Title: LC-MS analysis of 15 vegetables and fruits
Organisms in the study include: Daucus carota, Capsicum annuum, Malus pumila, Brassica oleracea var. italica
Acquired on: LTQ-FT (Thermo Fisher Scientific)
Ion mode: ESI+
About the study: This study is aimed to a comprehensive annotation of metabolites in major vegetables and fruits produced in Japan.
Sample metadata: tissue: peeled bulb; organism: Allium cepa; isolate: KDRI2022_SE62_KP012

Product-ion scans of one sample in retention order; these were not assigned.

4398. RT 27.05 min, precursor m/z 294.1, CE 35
-----
(277.0,49)
(276.0,86)
(249.1,62)
(203.9,999)
(185.9,56)
(147.0,21)
-----

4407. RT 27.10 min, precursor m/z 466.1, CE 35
-----
(376.0,999)
(358.1,52)
(289.0,30)
(286.1,143)
(199.0,29)
-----

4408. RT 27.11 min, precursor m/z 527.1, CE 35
-----
(463.2,999)
(398.1,39)
(365.2,59)
(360.1,27)
(334.2,142)
-----

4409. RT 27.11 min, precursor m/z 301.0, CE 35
-----
(283.1,53)
(282.2,21)
(162.9,999)
(116.8,81)
(104.8,44)
-----

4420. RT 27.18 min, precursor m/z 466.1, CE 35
-----
(376.1,999)
(358.1,58)
(289.0,31)
(286.0,177)
(199.1,21)
-----

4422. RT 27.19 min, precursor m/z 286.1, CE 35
-----
(276.9,21)
(269.0,134)
(268.0,713)
(240.0,101)
(196.9,21)
(164.9,31)
(163.0,26)
(156.9,41)
(147.0,192)
(139.9,999)
(130.0,22)
(129.0,285)
(112.0,193)
(100.8,46)
-----

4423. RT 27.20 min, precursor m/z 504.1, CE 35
-----
(495.0,58)
(490.3,26)
(486.0,118)
(479.3,24)
(468.3,55)
(448.9,78)
(439.9,32)
(439.3,25)
(429.2,115)
(414.0,270)
(412.0,30)
(411.0,47)
(401.4,24)
(390.3,27)
(389.4,27)
(384.5,25)
(375.2,259)
(356.9,35)
(324.1,92)
(309.4,67)
(308.2,24)
(300.1,63)
(283.1,33)
(178.9,38)
(168.1,78)
(161.9,999)
(150.9,24)
(144.9,185)
-----

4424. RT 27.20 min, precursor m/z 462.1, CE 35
-----
(445.4,168)
(444.1,792)
(441.8,115)
(425.9,149)
(418.1,395)
(376.2,76)
(375.3,89)
(373.2,164)
(371.9,162)
(368.8,81)
(346.0,405)
(333.0,605)
(332.2,297)
(317.8,178)
(315.2,97)
(314.1,222)
(308.8,103)
(300.9,999)
(290.3,141)
(284.1,82)
(282.7,81)
(281.0,83)
(268.9,87)
(215.1,157)
(206.9,198)
(191.0,81)
(163.0,384)
(162.4,152)
-----

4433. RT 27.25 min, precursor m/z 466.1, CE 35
-----
(376.0,999)
(358.1,58)
(289.1,36)
(286.0,163)
(199.1,21)
-----

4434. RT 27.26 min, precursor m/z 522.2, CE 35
-----
(504.1,145)
(459.1,21)
(393.1,999)
(376.1,241)
(375.3,71)
(358.0,29)
(357.1,109)
(340.2,21)
(319.1,242)
(301.1,37)
(258.1,21)
(161.9,27)
-----

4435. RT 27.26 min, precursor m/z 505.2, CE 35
-----
(415.2,999)
-----

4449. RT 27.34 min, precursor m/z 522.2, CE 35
-----
(505.2,36)
(504.2,179)
(393.2,999)
(376.1,188)
(375.3,57)
(360.9,29)
(358.1,33)
(357.1,108)
(348.2,27)
(319.2,241)
(301.0,36)
(256.1,20)
(204.0,28)
(147.0,24)
-----

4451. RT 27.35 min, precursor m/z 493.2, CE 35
-----
(480.5,77)
(476.2,226)
(475.2,57)
(466.2,40)
(449.4,110)
(448.3,90)
(415.7,42)
(407.1,25)
(403.1,27)
(399.9,110)
(397.7,25)
(391.3,48)
(377.5,22)
(364.2,38)
(344.1,54)
(247.1,999)
(230.1,107)
(216.1,57)
(213.4,42)
-----

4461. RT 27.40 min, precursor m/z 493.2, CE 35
-----
(476.3,43)
(475.2,54)
(457.0,30)
(447.0,38)
(435.4,61)
(364.2,41)
(349.8,31)
(306.1,59)
(270.8,28)
(247.1,999)
(230.3,23)
(183.8,48)
(172.0,20)
-----

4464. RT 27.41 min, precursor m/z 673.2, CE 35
-----
(655.5,999)
(654.3,457)
(627.0,456)
(626.2,152)
(611.8,239)
(575.4,266)
(512.9,172)
(512.0,836)
(511.0,262)
(501.1,160)
(500.5,335)
(494.1,273)
(493.0,354)
(457.1,148)
(449.2,227)
(446.3,216)
(326.3,273)
(312.3,295)
(288.2,148)
(247.2,592)
(212.0,114)
-----

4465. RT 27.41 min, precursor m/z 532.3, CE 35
-----
(515.4,34)
(497.8,46)
(417.2,42)
(414.8,49)
(403.3,63)
(286.0,999)
(268.0,58)
(247.2,257)
-----

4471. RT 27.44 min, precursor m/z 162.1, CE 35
-----
(144.9,999)
(115.9,85)
(57.8,27)
-----

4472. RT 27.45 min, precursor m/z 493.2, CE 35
-----
(475.2,57)
(447.1,42)
(429.2,30)
(332.0,32)
(331.2,40)
(247.1,999)
(230.0,56)
(184.3,25)
-----

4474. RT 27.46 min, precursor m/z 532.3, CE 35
-----
(514.2,41)
(497.9,38)
(403.3,85)
(286.1,999)
(247.2,245)
-----

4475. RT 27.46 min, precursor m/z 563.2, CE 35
-----
(546.3,138)
(545.3,829)
(519.0,199)
(482.8,279)
(473.0,368)
(472.3,164)
(470.4,86)
(465.2,276)
(456.0,223)
(434.3,125)
(430.3,196)
(429.2,93)
(414.4,132)
(402.5,98)
(401.8,403)
(397.2,225)
(395.0,300)
(390.3,334)
(384.6,79)
(383.1,191)
(343.2,98)
(317.3,267)
(309.2,265)
(247.2,999)
(216.9,88)
(195.3,92)
(184.1,106)
(169.0,170)
-----

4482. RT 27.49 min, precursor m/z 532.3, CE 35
-----
(514.2,38)
(469.4,21)
(442.3,22)
(403.2,26)
(402.5,45)
(378.1,31)
(286.1,999)
(268.0,20)
(247.1,369)
-----

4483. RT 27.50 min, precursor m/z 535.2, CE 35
-----
(519.1,36)
(517.3,24)
(516.7,48)
(500.3,21)
(482.5,27)
(419.4,26)
(308.0,22)
(247.0,999)
(230.1,31)
(184.2,21)
-----

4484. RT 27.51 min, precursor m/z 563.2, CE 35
-----
(545.1,871)
(530.0,755)
(519.3,927)
(491.4,106)
(473.1,488)
(472.4,160)
(469.4,116)
(459.5,220)
(444.4,161)
(441.0,255)
(430.3,360)
(410.1,114)
(402.2,520)
(401.3,922)
(378.3,134)
(365.8,316)
(299.3,378)
(285.0,97)
(281.1,220)
(276.0,127)
(254.5,106)
(247.1,999)
(241.2,116)
(217.0,453)
(213.1,386)
(203.0,141)
(186.0,369)
(168.8,223)
-----

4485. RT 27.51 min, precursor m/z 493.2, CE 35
-----
(485.8,219)
(477.2,59)
(476.1,382)
(471.1,102)
(462.8,55)
(447.9,108)
(440.2,50)
(428.1,76)
(420.3,41)
(405.6,45)
(388.2,85)
(373.2,88)
(349.0,63)
(336.2,78)
(333.3,233)
(332.2,270)
(314.1,96)
(287.8,61)
(286.6,61)
(277.6,85)
(248.0,397)
(247.1,999)
(246.1,33)
(235.1,33)
(184.0,54)
(178.0,33)
(177.0,129)
(163.9,38)
-----

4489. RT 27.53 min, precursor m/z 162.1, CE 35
-----
(144.9,999)
(115.9,88)
(57.9,30)
-----

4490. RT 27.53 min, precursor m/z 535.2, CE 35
-----
(517.3,54)
(499.3,48)
(491.8,29)
(445.3,36)
(418.0,27)
(309.3,21)
(247.1,999)
(230.1,61)
(183.9,44)
-----

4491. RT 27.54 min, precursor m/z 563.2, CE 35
-----
(554.2,299)
(545.1,256)
(519.3,361)
(517.2,290)
(509.0,176)
(493.8,87)
(473.4,383)
(465.3,270)
(459.4,112)
(455.8,83)
(446.0,172)
(430.1,490)
(413.3,83)
(393.4,108)
(356.0,150)
(354.2,93)
(341.8,145)
(320.2,115)
(312.7,194)
(301.3,81)
(299.0,120)
(282.2,99)
(281.3,137)
(276.0,188)
(255.2,95)
(247.2,999)
(239.2,177)
(222.9,121)
-----

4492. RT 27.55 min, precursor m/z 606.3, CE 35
-----
(359.9,58)
(247.1,999)
(230.1,58)
-----

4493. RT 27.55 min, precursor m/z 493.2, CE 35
-----
(486.4,133)
(485.6,924)
(476.8,316)
(476.0,737)
(471.7,279)
(463.4,93)
(458.6,176)
(449.5,124)
(448.3,146)
(419.2,141)
(401.7,172)
(400.3,384)
(381.2,150)
(379.4,150)
(371.5,184)
(365.0,330)
(346.9,152)
(346.3,141)
(333.2,130)
(328.9,153)
(304.2,131)
(248.0,661)
(247.0,999)
(239.9,93)
(230.7,113)
(176.6,200)
(166.0,89)
(161.9,108)
-----

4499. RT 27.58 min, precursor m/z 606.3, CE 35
-----
(588.3,38)
(579.2,27)
(562.1,22)
(473.2,20)
(360.1,49)
(359.3,40)
(342.1,32)
(247.1,999)
(230.1,36)
(184.1,28)
-----

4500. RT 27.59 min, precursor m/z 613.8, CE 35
-----
(596.1,881)
(578.4,472)
(569.5,242)
(560.3,999)
(523.1,558)
(484.3,678)
(483.4,267)
(482.1,664)
(481.1,341)
(474.9,446)
(454.1,447)
(451.2,460)
(445.7,543)
(434.1,243)
(433.2,365)
(432.4,375)
(423.4,266)
(411.2,539)
(405.2,427)
(384.3,523)
(366.2,351)
(343.2,258)
(307.3,619)
(288.2,303)
(285.1,580)
(273.8,388)
(244.4,352)
(213.0,368)
-----

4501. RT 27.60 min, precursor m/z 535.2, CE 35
-----
(519.6,40)
(517.3,178)
(514.5,45)
(503.7,21)
(497.3,22)
(475.1,36)
(468.0,121)
(444.7,36)
(432.8,28)
(407.3,34)
(368.5,60)
(355.0,65)
(354.0,31)
(350.1,63)
(326.9,29)
(325.7,22)
(313.1,26)
(309.2,25)
(288.1,34)
(284.6,29)
(275.3,51)
(257.2,26)
(247.1,999)
(238.3,26)
(230.0,38)
(178.8,22)
-----

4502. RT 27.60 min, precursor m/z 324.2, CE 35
-----
(307.1,46)
(306.0,70)
(268.1,999)
(212.0,38)
-----

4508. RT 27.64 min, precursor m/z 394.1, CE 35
-----
(319.1,39)
(265.0,999)
(248.0,101)
(247.2,46)
(229.9,51)
(162.0,31)
-----

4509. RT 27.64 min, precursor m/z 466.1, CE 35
-----
(376.0,999)
(358.1,55)
(337.1,29)
(289.0,30)
(286.0,167)
-----

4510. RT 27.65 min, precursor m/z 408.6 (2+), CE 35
-----
(711.2,31)
(703.3,30)
(697.3,32)
(658.4,34)
(589.2,32)
(588.3,37)
(582.2,107)
(537.2,79)
(400.8,70)
(400.0,999)
(394.9,515)
(391.3,353)
(390.5,73)
(386.9,31)
(385.9,253)
(380.1,34)
(377.1,144)
(372.7,53)
(363.4,28)
(358.4,36)
(351.3,130)
(349.3,123)
(348.3,82)
(340.4,29)
(337.2,38)
(328.7,29)
(280.1,38)
(235.0,36)
-----

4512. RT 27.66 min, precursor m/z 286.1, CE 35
-----
(269.1,128)
(268.1,810)
(250.0,38)
(240.9,20)
(240.0,101)
(199.1,26)
(197.0,23)
(164.9,24)
(163.0,27)
(157.0,46)
(147.0,173)
(139.9,999)
(130.0,28)
(129.0,290)
(111.9,200)
(100.9,35)
-----

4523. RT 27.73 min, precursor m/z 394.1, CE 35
-----
(319.1,35)
(265.0,999)
(248.1,94)
(247.2,43)
(230.0,56)
(162.0,30)
-----

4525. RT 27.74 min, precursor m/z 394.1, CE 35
-----
(320.0,44)
(266.0,999)
(265.1,552)
(249.0,96)
(248.0,88)
(247.1,24)
(231.0,53)
(230.0,33)
(162.9,23)
(162.0,32)
-----

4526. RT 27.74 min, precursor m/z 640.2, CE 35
-----
(624.6,27)
(489.3,22)
(448.1,25)
(394.1,999)
(265.1,111)
-----

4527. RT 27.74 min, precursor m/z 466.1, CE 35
-----
(376.0,999)
(358.1,63)
(289.1,28)
(286.0,159)
-----

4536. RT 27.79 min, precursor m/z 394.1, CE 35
-----
(319.1,36)
(265.0,999)
(247.9,107)
(247.1,40)
(230.0,52)
(162.1,35)
-----

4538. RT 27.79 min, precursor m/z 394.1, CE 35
-----
(320.1,50)
(266.0,999)
(265.0,589)
(248.9,105)
(248.0,86)
(247.1,21)
(231.0,48)
(229.9,40)
(163.0,26)
(162.0,28)
-----

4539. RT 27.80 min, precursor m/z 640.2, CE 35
-----
(621.7,25)
(394.2,999)
(265.1,140)
-----

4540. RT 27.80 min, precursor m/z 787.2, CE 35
-----
(394.0,999)
(265.1,136)
-----

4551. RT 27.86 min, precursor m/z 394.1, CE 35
-----
(377.1,21)
(320.2,53)
(266.0,999)
(265.1,728)
(248.9,132)
(248.0,118)
(247.0,23)
(231.0,46)
(229.9,36)
(162.0,38)
-----

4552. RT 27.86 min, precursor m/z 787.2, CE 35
-----
(394.1,999)
(265.0,164)
(248.1,24)
(230.0,27)
-----

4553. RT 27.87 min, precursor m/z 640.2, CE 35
-----
(394.1,999)
(265.1,117)
(247.9,28)
-----

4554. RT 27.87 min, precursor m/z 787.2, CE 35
-----
(395.1,499)
(394.1,999)
(358.2,32)
(319.1,43)
(266.1,60)
(265.1,128)
(247.9,38)
(230.0,57)
-----

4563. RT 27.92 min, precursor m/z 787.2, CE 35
-----
(394.1,999)
(265.1,157)
(230.0,22)
-----

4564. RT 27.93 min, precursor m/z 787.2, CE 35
-----
(774.4,69)
(539.2,22)
(395.2,506)
(394.1,999)
(266.1,113)
(265.0,129)
(248.0,30)
-----
